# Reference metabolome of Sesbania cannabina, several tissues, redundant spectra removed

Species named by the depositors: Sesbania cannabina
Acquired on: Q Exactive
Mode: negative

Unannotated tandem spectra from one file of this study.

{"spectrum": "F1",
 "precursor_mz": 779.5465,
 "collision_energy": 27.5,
 "msms": [[59.0127, 4], [61.9869, 5], [96.9591, 4], [122.9496, 3], [136.1076, 4], [357.2843, 4], [366.4221, 4], [423.3274, 4], [467.3159, 7], [485.3272, 100], [486.3301, 14]]}

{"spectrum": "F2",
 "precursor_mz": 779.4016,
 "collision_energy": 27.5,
 "msms": [[108.0205, 2], [121.0287, 5], [122.0360, 2], [134.0362, 1], [136.0157, 77], [137.0222, 3], [151.0392, 100], [152.0427, 3], [160.0521, 1], [162.0315, 1], [163.0391, 1], [175.0762, 2], [277.2176, 4], [279.2310, 1], [342.1109, 5], [357.1344, 91], [358.1377, 8]]}

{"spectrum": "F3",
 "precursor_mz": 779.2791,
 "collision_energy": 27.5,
 "msms": [[59.0125, 57], [71.0125, 12], [106.0652, 52], [122.0602, 22], [134.0602, 35], [149.0475, 9], [150.0310, 12], [150.0552, 51], [160.0396, 12], [165.0547, 11], [195.0655, 9], [227.1188, 9], [253.0976, 9], [269.1295, 26], [401.1727, 10], [546.1876, 12], [661.2527, 17], [675.2690, 22], [703.2604, 11], [717.2776, 100], [718.2773, 22], [735.2856, 35]]}

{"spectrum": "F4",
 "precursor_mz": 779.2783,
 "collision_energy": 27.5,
 "msms": [[59.0125, 29], [94.0287, 17], [106.0651, 9], [134.0603, 27], [152.0710, 5], [180.0662, 7], [188.0712, 16], [225.1033, 5], [227.1191, 5], [253.0983, 9], [265.0983, 5], [267.1136, 5], [277.0978, 5], [295.1085, 25], [307.1088, 21], [442.1762, 16], [502.1985, 42], [503.1998, 6], [546.1882, 100], [547.1913, 15], [578.2144, 58], [579.2178, 11]]}

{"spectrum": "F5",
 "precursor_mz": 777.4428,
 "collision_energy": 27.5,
 "msms": [[57.0331, 2], [59.0125, 12], [68.9968, 2], [71.0126, 15], [72.9919, 1], [73.0281, 3], [75.0075, 12], [83.0126, 1], [85.0282, 13], [89.0231, 2], [95.0125, 2], [96.9586, 1], [99.0076, 14], [101.0231, 2], [113.0234, 8], [453.3386, 2], [455.3528, 10], [497.3643, 2], [537.3564, 2], [569.3832, 6], [613.3751, 3], [777.4428, 100]]}

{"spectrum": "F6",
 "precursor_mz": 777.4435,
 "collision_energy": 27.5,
 "msms": [[57.0331, 2], [59.0126, 16], [61.9869, 2], [68.9967, 2], [71.0126, 15], [72.9918, 2], [73.0282, 3], [75.0075, 13], [78.9581, 2], [83.0125, 2], [85.0283, 12], [89.0231, 2], [95.0125, 4], [99.0077, 14], [101.0233, 2], [113.0235, 4], [453.3391, 6], [455.3514, 8], [537.3547, 2], [569.3867, 4], [613.3746, 3], [777.4432, 100]]}

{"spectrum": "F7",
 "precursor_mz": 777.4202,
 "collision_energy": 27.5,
 "msms": [[59.0125, 10], [71.0125, 5], [83.0493, 4], [113.0230, 4], [165.1269, 6], [192.0052, 4], [201.1129, 38], [209.1177, 64], [210.1196, 5], [227.1278, 30], [235.0812, 8], [237.1129, 5], [253.0929, 13], [277.2171, 100], [278.2204, 12], [374.1908, 4], [437.2064, 5], [444.7352, 4], [445.2077, 5], [493.1541, 4], [513.3092, 5], [777.4199, 16]]}

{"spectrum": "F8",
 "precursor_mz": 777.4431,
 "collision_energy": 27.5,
 "msms": [[58.0047, 1], [59.0125, 23], [61.9869, 1], [68.9968, 2], [71.0125, 22], [72.9917, 3], [75.0074, 11], [78.9577, 1], [83.0125, 3], [85.0283, 9], [87.0074, 2], [89.0231, 9], [95.0127, 4], [96.9587, 2], [99.0076, 10], [101.0232, 11], [113.0233, 7], [119.0339, 1], [369.0307, 1], [437.3439, 5], [507.3839, 1], [777.4429, 100]]}

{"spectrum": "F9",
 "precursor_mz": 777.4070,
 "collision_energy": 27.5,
 "msms": [[57.0332, 1], [59.0125, 17], [68.9969, 1], [71.0125, 18], [72.9917, 1], [75.0075, 5], [85.0283, 6], [87.0075, 2], [89.0232, 7], [95.0127, 2], [99.0076, 12], [101.0232, 2], [113.0234, 4], [131.0340, 1], [423.3258, 1], [451.3212, 2], [469.3316, 8], [470.3351, 1], [583.3635, 3], [627.3514, 5], [628.3538, 1], [777.4064, 100]]}

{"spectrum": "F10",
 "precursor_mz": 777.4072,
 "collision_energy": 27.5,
 "msms": [[57.0331, 2], [59.0125, 21], [71.0126, 22], [72.9918, 3], [75.0075, 7], [85.0283, 8], [87.0074, 2], [89.0231, 7], [95.0127, 2], [96.9588, 2], [99.0076, 13], [101.0233, 3], [113.0232, 6], [157.0127, 2], [183.1379, 2], [467.3194, 3], [469.3320, 7], [551.3389, 3], [583.3628, 4], [627.3547, 9], [687.3616, 3], [777.4068, 100]]}

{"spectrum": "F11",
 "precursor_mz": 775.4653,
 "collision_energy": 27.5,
 "msms": [[78.9578, 2], [79.9561, 3], [96.9589, 100]]}

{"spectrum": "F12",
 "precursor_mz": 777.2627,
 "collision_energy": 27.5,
 "msms": [[59.0125, 5], [94.0287, 2], [108.0444, 3], [122.0601, 8], [134.0601, 2], [136.0395, 4], [136.0759, 9], [150.0551, 10], [186.0913, 2], [201.0648, 3], [202.1225, 2], [215.0805, 3], [228.1028, 3], [229.0978, 12], [230.1204, 8], [245.0931, 5], [255.1141, 4], [257.0927, 6], [273.1246, 20], [317.1140, 17], [335.1249, 100], [336.1283, 8]]}
